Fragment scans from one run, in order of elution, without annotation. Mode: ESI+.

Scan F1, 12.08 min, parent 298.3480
strong (>30%): 298.349
medium (5-30%): 123.119 137.967 158.188 186.224 194.014 254.286 255.291 257.161

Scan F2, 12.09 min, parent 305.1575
strong (>30%): 305.158
medium (5-30%): 212.238 303.145
weak (<5%): 213.058 303.180

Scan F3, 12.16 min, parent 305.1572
strong (>30%): 305.158
weak (<5%): 169.980 212.238 229.104 245.035 247.130 282.043 289.147 303.141 303.328

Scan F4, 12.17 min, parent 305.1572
strong (>30%): 305.158
medium (5-30%): 212.236
weak (<5%): 109.104 203.096 284.062 285.166 303.146

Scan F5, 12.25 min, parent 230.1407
strong (>30%): 148.088 230.140
medium (5-30%): 107.061 124.088 149.083 172.090 189.112
weak (<5%): 132.061 173.085 190.117

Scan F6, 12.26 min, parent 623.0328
strong (>30%): 477.990 540.007 558.016 623.032
medium (5-30%): 393.971 413.976 415.973 455.989 475.993 541.010

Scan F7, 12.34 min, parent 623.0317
strong (>30%): 477.990 540.006 558.016 623.032
medium (5-30%): 331.955 393.971 413.977 415.973 455.987 475.994

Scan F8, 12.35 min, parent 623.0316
strong (>30%): 477.990 540.007 558.017 623.032
medium (5-30%): 393.970 413.976 415.973 455.988 475.994 541.010

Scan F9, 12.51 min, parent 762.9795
strong (>30%): 602.023 677.964 695.978 721.954 739.965
medium (5-30%): 477.985 540.008 603.022 678.971 696.987

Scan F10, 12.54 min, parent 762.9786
strong (>30%): 540.008 602.025 677.962 695.975 721.951 739.966
medium (5-30%): 678.969 693.972 696.978 711.962

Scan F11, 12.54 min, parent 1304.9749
strong (>30%): 701.961 703.957
medium (5-30%): 324.905 683.950 685.946 702.962 704.964 711.958 713.965 1304.975

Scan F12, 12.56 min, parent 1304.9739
strong (>30%): 701.961 703.960
medium (5-30%): 683.965 685.956 702.963 711.955 713.952 1304.981
weak (<5%): 704.970 724.975

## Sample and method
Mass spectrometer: maXis
Run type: blank
Method: positive ESI, C18, maXis qTOF
Project: BileAcid - AnimalExtracts 88 positive
Accession: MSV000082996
